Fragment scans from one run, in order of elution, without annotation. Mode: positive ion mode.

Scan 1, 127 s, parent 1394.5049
s (> 33 %) | 1094.7136 1162.0635
m (8–33 %) | 472.4497 645.8595 974.2781 1064.9148 1094.9447 1116.7235 1127.2500 1131.9623 1138.3114 1162.2838 1189.6648 1211.6017 1233.0732 1322.2681 1370.8811 1390.9111
w (≤ 8 %) | 507.0662 525.6869 585.2640 635.8907 761.1565 806.8290 841.4240 1009.1391 1042.7101 1084.2638 1119.1696 1136.1720 1140.5833 1147.4948 1174.2456 1366.0413 1379.8625 1390.4672

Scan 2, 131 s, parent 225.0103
s (> 33 %) | 166.0071
m (8–33 %) | 147.9965 165.0067 205.0418
w (≤ 8 %) | 51.0722 65.9068 68.9119 77.9527 79.0700 91.9608 95.8729 107.1313 138.0122 143.8144 146.9960 174.8539 189.0233 205.1265 219.7998 220.7655

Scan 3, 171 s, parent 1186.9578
s (> 33 %) | 1095.1654 1162.5479
m (8–33 %) | 583.9126 645.9220 974.3563 1085.6971 1099.2043 1117.1915 1127.0343 1132.3080 1132.5126 1138.7970 1158.0874 1162.8165
w (≤ 8 %) | 335.0295 338.3409 423.7109 472.4485 558.4653 592.8891 617.0740 678.1404 734.9285 748.4349 756.9996 823.8897 1045.1202 1094.8260 1104.9176 1133.8685 1139.2014 1149.2356 1152.5994 1157.7600 1162.3029

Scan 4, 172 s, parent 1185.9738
s (> 33 %) | 1094.9934 1162.3618
m (8–33 %) | 806.8395 974.3425 1126.8572 1127.5690 1138.6272 1138.9999 1162.2292
w (≤ 8 %) | 319.3523 340.0748 373.2388 387.8943 390.2953 527.2031 537.5030 542.8293 548.0911 552.3339 568.3516 575.9579 607.2005 607.8581 645.9216 666.2974 735.0507 817.3160 820.1725 841.4235 908.7794 1094.6689 1117.0365 1148.2460 1158.0375 1169.8286 1182.9125

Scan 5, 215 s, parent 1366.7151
s (> 33 %) | 1095.6013 1163.0088
m (8–33 %) | 1127.5421 1128.5598 1139.3112 1188.5914 1232.8755 1232.9817 1233.1561 1233.5277
w (≤ 8 %) | 397.2897 448.5003 502.3896 514.9033 537.5453 568.9292 737.7377 796.6650 848.0247 888.4815 896.8813 949.6866 973.8185 1009.1181 1068.5087 1086.1808 1103.6595 1132.6844 1132.7295 1139.6377 1162.7802 1232.5339 1232.7534 1233.2717 1337.4788 1345.6431

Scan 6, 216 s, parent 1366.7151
s (> 33 %) | 1095.3578 1162.7534
m (8–33 %) | 645.8336 806.8206 1009.1061 1064.9237 1085.9783 1127.3126 1132.5437 1132.6346 1132.7184 1139.0793 1163.0200 1188.5300 1233.1134
w (≤ 8 %) | 418.5051 427.2184 472.4487 513.2914 866.7080 974.3177 1016.4489 1078.5105 1084.9403 1099.5830 1132.8036 1139.3610 1158.2773 1163.2631 1186.8765 1211.6172 1232.2948 1233.4269 1247.2109 1337.2151 1345.9580

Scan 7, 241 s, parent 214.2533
s (> 33 %) | 214.2527
m (8–33 %) | 205.0384
w (≤ 8 %) | 58.0270 76.9312 78.9614 111.9306 128.1273 155.0821 159.8347 165.8927 190.0250 192.9753 205.0205 205.0289 205.0587

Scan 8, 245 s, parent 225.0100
s (> 33 %) | 165.0066
m (8–33 %) | 146.9960 205.0366
w (≤ 8 %) | 79.0334 81.9542 137.0124 188.0232 205.1228 211.2692 216.1731

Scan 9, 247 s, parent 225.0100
s (> 33 %) | 165.0066
m (8–33 %) | 146.9959 205.0353
w (≤ 8 %) | 57.8886 66.9354 114.8425 126.0430 137.0123 156.9620 157.1781 188.0225 204.9498 205.1201 215.1541 222.0352

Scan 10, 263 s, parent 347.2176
s (> 33 %) | 205.0439 285.1810
m (8–33 %) | 205.0334 205.0578 284.0693
w (≤ 8 %) | 118.1011 129.8671 141.9756 141.9787 144.8851 159.9978 205.1287 206.9678 309.9561

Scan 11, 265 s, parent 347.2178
s (> 33 %) | 205.0405 285.1805
m (8–33 %) | 284.0695
w (≤ 8 %) | 103.8785 173.8875 181.7956 235.7589 242.8411 274.2259 298.9610 306.8597 316.3603 334.9959

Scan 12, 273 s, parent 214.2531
s (> 33 %) | 214.2533
m (8–33 %) | 205.0262 205.0363
w (≤ 8 %) | 111.0322 135.8206 139.0891 151.1517 181.9430 204.9520 205.0513

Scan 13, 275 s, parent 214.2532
s (> 33 %) | 214.2529
m (8–33 %) | 205.0398
w (≤ 8 %) | 50.9122 66.9405 120.8390 204.9565 205.0217 205.0308 205.0586

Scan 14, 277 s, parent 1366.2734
s (> 33 %) | 1095.1212 1162.4987
m (8–33 %) | 841.4155 974.3916 1117.1436 1126.9866 1127.6987 1138.7627 1188.3486 1233.1948
w (≤ 8 %) | 373.2581 645.8409 735.6347 806.8177 820.1743 853.8649 969.8387 1009.1335 1064.9097 1084.9829 1085.6670 1127.8701 1132.2719 1133.8099 1139.1385 1148.9402 1158.0002 1158.2081 1162.2551 1162.7518 1186.5900 1211.5872 1233.3972 1255.6232 1257.3137 1322.7870

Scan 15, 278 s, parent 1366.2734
s (> 33 %) | 1094.9794 1162.3463
m (8–33 %) | 974.4911 1116.9989 1126.8174 1127.5105 1136.5372 1138.5823 1138.9824 1188.2889 1232.7831 1233.2734 1233.3688 1322.5823
w (≤ 8 %) | 418.4480 449.4638 472.3919 537.4778 597.7637 645.8589 735.7119 806.8259 859.6622 942.3913 1067.3351 1119.3634 1137.1436 1149.3213 1157.9843 1158.2421 1186.4427 1194.8748 1195.6459 1317.1501 1327.2844 1360.6873

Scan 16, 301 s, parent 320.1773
s (> 33 %) | 247.0881
m (8–33 %) | 205.0397 284.0697
w (≤ 8 %) | 115.9986 164.1016 167.0580 183.0121 193.1681 205.0210 205.0493 205.0594 223.9246 277.0292 289.7130 302.3578

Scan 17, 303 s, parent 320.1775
s (> 33 %) | 247.0883
m (8–33 %) | 205.0389 284.0700
w (≤ 8 %) | 178.2227 204.9537 205.0242 205.0490 205.1247 214.8758 229.2231 252.3091 258.2849 273.1448 280.7794 303.0297

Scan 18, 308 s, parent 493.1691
s (> 33 %) | 247.0884 248.0916
m (8–33 %) | 149.0237 205.0393 284.0689
w (≤ 8 %) | 136.0005 205.0220 205.0543 205.0587 205.1236 252.3053 275.9868 278.6979 279.1615 302.8413 305.1247 341.6968 373.2546 384.6707 387.8490 389.4798 392.2235 407.7147 425.2753 472.4016

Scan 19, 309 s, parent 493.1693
s (> 33 %) | 247.0883 248.0918
m (8–33 %) | 149.0233 185.0519 205.0284 205.0384 284.0696
w (≤ 8 %) | 126.0688 173.1352 175.0627 186.9638 189.1915 203.0622 204.0659 204.9536 205.0530 205.1230 214.1884 252.3098 268.1562 279.1589 279.8441 283.7746 292.8329 298.9986 383.7998 386.1615 389.4518 389.7204 428.2478 436.3278 468.7877 471.8313 472.4363 487.5096

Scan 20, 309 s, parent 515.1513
s (> 33 %) | 269.0703
m (8–33 %) | 205.0292 225.0445 284.0698
w (≤ 8 %) | 140.9151 149.0236 149.0931 154.0975 184.7979 186.8401 191.9874 192.0497 204.9445 206.0781 215.0374 218.2334 252.3069 263.7738 274.2460 279.1599 284.2593 299.1492 324.0293 352.2827 374.7949

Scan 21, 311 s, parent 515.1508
s (> 33 %) | 269.0704
m (8–33 %) | 205.0400 225.0442 284.0697
w (≤ 8 %) | 136.0211 146.8388 149.0235 160.9771 164.8363 204.9558 212.8554 218.0535 252.3120 252.8400 264.8441 268.0072 279.1593 294.3694 380.0734 448.5498

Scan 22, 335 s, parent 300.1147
s (> 33 %) | 191.0857 205.0320 255.0566
m (8–33 %) | 284.0696 300.1151
w (≤ 8 %) | 91.8896 144.0616 149.8378 154.9943 177.0102 208.2507 220.1648 255.2159 289.0353

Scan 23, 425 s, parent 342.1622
s (> 33 %) | 229.0774
m (8–33 %) | 205.0426 205.0502 284.0697
w (≤ 8 %) | 142.0364 162.1902 165.9121 173.0938 205.0658 252.2873 283.7954 285.1954 316.1358 323.1327 324.1847 325.2132

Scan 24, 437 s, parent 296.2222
s (> 33 %) | 160.0969 205.0530
m (8–33 %) | 284.0693
w (≤ 8 %) | 86.0149 103.9474 148.0057 201.8141 205.0632 205.1387 213.7569 236.8130 246.2697 255.0280 257.2509 272.1792 293.8047

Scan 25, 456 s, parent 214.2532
s (> 33 %) | 214.2527
m (8–33 %) | 205.0410 205.0474
w (≤ 8 %) | 62.0261 71.0172 78.0031 91.0840 105.8777 144.8586 146.9490 162.9873 205.1327

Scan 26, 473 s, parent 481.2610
s (> 33 %) | 368.1776
m (8–33 %) | 149.0235 205.0446 255.0926 279.1588 284.0700
w (≤ 8 %) | 128.1471 129.9862 144.1175 147.1285 149.9372 175.8444 199.9006 204.7569 204.9603 205.0077 216.8279 323.2032 324.2946 346.9245 373.2664 416.9214 470.4234

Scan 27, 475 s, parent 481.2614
s (> 33 %) | 368.1773
m (8–33 %) | 149.0235 205.0400 255.0940 279.1593 284.0695
w (≤ 8 %) | 158.1767 161.8836 205.1250 240.9780 246.7328 252.2456 312.9679 332.0368 372.7842 373.2740 373.8315 408.7741

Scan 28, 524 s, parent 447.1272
s (> 33 %) | 205.0452 245.0728
m (8–33 %) | 201.0465 203.0614 204.9604 205.0361 219.0569 279.1586 284.0698 335.0529
w (≤ 8 %) | 112.0773 115.1035 149.0233 156.1040 156.8070 168.1227 205.1312 208.7995 247.0822 315.7246 378.3642 408.1258 435.9133

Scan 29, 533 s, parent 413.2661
s (> 33 %) | 340.1461
m (8–33 %) | 205.0408 284.0694 301.1415
w (≤ 8 %) | 101.9091 102.0947 149.0233 194.1722 199.9213 202.0924 204.9566 205.1266 226.9296 250.2064 274.2115 279.1590 352.2639 369.3313 373.2779 389.3245

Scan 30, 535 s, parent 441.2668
s (> 33 %) | 340.1461
m (8–33 %) | 149.0238 205.0357 205.0450 279.1602 284.0702
w (≤ 8 %) | 113.9547 130.1350 147.1324 163.1721 198.8890 204.9593 204.9679 205.1294 205.1387 212.7621 223.0852 249.8939 286.0414 332.9290 335.0384 385.2528 413.7505

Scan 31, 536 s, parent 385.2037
s (> 33 %) | 205.0450 340.1458
m (8–33 %) | 149.0237 204.9597 205.0527 252.2746 284.0693 335.0334 341.1504
w (≤ 8 %) | 96.9415 107.0877 133.8437 140.9836 144.1784 162.8631 252.2810 258.7119 338.0357

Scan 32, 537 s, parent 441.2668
s (> 33 %) | 340.1462
m (8–33 %) | 205.0371 205.0471 284.0699
w (≤ 8 %) | 128.9951 149.0236 169.1926 178.0910 196.2273 204.9617 252.2708 258.2496 272.2841 318.0110 351.6996 373.2704 418.3855

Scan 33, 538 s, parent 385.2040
s (> 33 %) | 205.0418 340.1461
m (8–33 %) | 149.0235 204.9566 252.2737 279.1599 284.0702 341.1492
w (≤ 8 %) | 109.0012 124.8880 147.9542 184.8615 198.7819 200.9111 205.0558 205.1264 210.9129 241.1551 286.8958 297.2250 308.7882 309.9067 319.7978 328.1980

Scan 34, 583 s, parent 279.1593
s (> 33 %) | 149.0233 205.0362
m (8–33 %) | 204.9513 274.2708
w (≤ 8 %) | 66.0251 83.0067 86.0767 98.0058 108.8681 118.9766 128.0721 158.0670 168.9151 179.9967 192.8582 212.7964 222.8480 226.1290 241.2382 257.2727 261.8586 263.1888 263.1964 269.1659

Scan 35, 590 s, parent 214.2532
s (> 33 %) | 214.2530
m (8–33 %) | 205.0360 205.0459
w (≤ 8 %) | 62.9331 62.9849 63.8974 87.8775 92.0013 94.9752 95.8750 120.0400 132.9603 153.9838 156.9590 197.7950 198.1256

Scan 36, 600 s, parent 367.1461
s (> 33 %) | 203.0621 204.0655 205.0444
m (8–33 %) | 205.0290 205.0545 205.0690 284.0697
w (≤ 8 %) | 124.1428 125.9619 139.8955 168.1104 232.7318 242.2229 245.1455 249.8721 260.0113 265.3234 276.7987 288.7907 312.6780 339.4146

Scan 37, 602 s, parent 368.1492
s (> 33 %) | 203.0621 204.0654
m (8–33 %) | 205.0446 284.0697
w (≤ 8 %) | 110.9815 113.8669 181.7797 183.8704 186.0534 190.0565 205.0352 205.0618 258.1990 274.2226 299.9522 301.2120 302.3289

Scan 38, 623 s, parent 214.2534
s (> 33 %) | 214.2530
m (8–33 %) | 205.0405 205.0497
w (≤ 8 %) | 51.0423 72.9941 94.9184 104.1004 104.8929 107.0643 129.9326 142.8391 143.8159 148.1045 161.0961 205.0691

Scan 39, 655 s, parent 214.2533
s (> 33 %) | 214.2530
m (8–33 %) | 205.0505
w (≤ 8 %) | 58.0115 60.0008 62.9070 71.9107 84.0046 88.0677 91.9106 96.0596 102.9490 105.9538 139.1785 164.1564 169.8975 205.0414 205.0658 205.1356

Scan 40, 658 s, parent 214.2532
s (> 33 %) | 205.0528 214.2529
m (8–33 %) | 205.0425 205.0697
w (≤ 8 %) | 55.0022 62.9072 72.9450 80.9735 97.9937 109.1022 111.1407 114.9512 126.1110 140.0721 160.9524 204.9687 207.9102

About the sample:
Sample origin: Chlorella sorokiniana
Instrument: LTQ Orbitrap
Study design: Chlorella sorokiniana cultures were extracted with different organic solvents to compare the metabolites recovered. The design compares extraction solvents with two replicate extractions each.
Preparation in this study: Microalgal cultures extracted with ethyl acetate, methanol, butanol, butanol:dichloromethane (1:1) or acetonitrile; analysed by LC-MS on an LTQ Orbitrap.
Extract: methanol
Material: culture
Study: Thesis - Chapter 3: Extraction Solvent
Accession: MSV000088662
